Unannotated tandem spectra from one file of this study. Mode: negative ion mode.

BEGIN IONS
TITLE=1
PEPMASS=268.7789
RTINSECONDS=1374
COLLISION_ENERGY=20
89.0242 1
118.9924 1
126.9048 7
189.0553 1
200.8807 3
221.8422 1
225.1858 2
268.7788 100
END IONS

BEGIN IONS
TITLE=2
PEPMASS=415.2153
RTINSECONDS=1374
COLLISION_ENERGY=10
414.2018 1
414.2304 1
414.2945 1
415.2149 100
415.2436 7
END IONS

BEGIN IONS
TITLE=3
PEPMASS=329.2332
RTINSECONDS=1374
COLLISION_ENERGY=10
269.2120 3
329.2329 100
END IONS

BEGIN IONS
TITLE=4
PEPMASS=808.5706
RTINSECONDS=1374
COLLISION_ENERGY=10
315.2541 100
316.2576 10
478.2935 21
479.2970 3
808.5701 20
END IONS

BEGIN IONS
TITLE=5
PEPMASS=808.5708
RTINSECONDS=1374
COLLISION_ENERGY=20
253.2173 2
315.2540 100
316.2574 11
478.2935 10
END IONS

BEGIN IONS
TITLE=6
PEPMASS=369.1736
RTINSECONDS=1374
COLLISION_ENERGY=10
368.9766 1
369.1733 100
END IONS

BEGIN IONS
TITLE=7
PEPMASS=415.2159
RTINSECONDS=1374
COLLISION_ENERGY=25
152.9957 1
168.9892 1
278.9147 1
279.2329 4
280.2362 1
371.2584 1
415.2156 100
END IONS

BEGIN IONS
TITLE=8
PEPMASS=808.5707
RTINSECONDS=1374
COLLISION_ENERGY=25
253.2174 7
315.2540 100
316.2574 11
478.2936 5
END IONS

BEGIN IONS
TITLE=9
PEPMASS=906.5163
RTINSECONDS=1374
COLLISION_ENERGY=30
96.9603 3
413.2000 100
414.2034 14
END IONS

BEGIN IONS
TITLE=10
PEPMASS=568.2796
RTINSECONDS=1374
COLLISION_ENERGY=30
303.2331 2
392.2475 100
393.2509 12
568.2788 11
END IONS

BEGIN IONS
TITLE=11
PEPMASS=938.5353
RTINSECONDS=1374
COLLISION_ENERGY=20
112.9869 100
180.9742 14
END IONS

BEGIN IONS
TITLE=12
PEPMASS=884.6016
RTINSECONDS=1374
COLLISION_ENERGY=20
253.2173 10
391.2852 24
392.2885 3
478.2934 100
479.2970 12
END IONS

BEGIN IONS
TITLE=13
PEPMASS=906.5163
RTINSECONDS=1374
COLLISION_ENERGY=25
413.2001 100
414.2035 14
END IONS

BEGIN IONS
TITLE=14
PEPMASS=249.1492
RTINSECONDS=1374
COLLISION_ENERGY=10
112.9853 5
152.9777 1
154.9734 1
249.1491 100
END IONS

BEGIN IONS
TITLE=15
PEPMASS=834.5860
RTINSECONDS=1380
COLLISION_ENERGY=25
279.2334 10
315.2543 100
316.2579 11
504.3094 2
END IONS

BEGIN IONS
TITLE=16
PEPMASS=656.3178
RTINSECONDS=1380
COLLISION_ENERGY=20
112.9855 100
174.9559 23
END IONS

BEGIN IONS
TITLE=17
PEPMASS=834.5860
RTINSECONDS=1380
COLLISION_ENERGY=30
279.2331 12
315.2541 100
316.2576 10
END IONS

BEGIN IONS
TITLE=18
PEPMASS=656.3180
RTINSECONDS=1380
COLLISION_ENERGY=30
96.9598 2
112.9857 100
146.9611 9
174.9561 33
303.2329 5
END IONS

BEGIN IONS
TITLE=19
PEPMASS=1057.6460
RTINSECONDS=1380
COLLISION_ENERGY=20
122.9857 8
253.2177 7
279.2333 26
280.2367 3
478.2937 100
479.2970 13
504.3093 98
505.3125 14
538.3129 8
564.3304 8
END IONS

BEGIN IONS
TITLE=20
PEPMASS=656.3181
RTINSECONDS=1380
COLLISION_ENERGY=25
112.9859 100
146.9612 4
174.9562 29
303.2328 3
END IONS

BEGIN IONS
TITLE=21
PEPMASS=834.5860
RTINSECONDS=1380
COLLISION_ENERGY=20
279.2333 4
315.2541 100
316.2577 11
504.3093 7
END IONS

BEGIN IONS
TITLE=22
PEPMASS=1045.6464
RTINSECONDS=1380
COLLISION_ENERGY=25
224.0703 4
241.2183 33
242.0805 3
263.1298 6
279.2339 81
280.2372 8
303.2338 3
369.1745 14
370.1777 8
466.2940 100
467.2973 14
504.3097 77
505.3123 12
526.2481 7
END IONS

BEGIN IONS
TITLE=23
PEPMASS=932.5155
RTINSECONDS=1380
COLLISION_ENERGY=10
174.9553 100
END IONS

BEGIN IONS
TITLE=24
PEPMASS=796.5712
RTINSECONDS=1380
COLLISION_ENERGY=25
152.9955 2
241.2170 6
305.2483 5
315.2537 100
316.2571 12
466.2932 6
END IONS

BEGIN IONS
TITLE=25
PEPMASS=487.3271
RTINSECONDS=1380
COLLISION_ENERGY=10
279.2324 2
487.3272 100
END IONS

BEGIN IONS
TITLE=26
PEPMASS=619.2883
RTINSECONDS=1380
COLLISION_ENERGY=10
112.9849 2
619.2876 100
END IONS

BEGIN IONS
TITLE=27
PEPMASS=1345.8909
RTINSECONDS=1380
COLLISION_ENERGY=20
255.2328 4
279.2328 16
303.2328 28
304.2360 3
504.3091 5
528.3089 100
529.3125 14
588.3302 6
742.5379 18
743.5430 5
END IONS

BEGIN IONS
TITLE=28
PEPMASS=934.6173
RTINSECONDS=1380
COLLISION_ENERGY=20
174.9568 2
303.2332 26
304.2365 3
389.2700 4
390.2733 4
391.2855 100
392.2889 10
528.3093 50
529.3128 7
END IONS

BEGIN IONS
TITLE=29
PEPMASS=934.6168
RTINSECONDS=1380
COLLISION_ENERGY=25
174.9558 3
303.2329 51
304.2363 6
389.2697 6
390.2731 6
391.2852 100
392.2887 11
413.1997 3
414.2034 3
528.3090 23
529.3129 4
END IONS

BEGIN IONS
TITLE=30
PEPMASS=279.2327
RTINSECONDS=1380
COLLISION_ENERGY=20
279.2328 100
END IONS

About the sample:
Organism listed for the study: Homo sapiens
Title: Recurrent unidentified spectra of human plasma (consensus spectra)
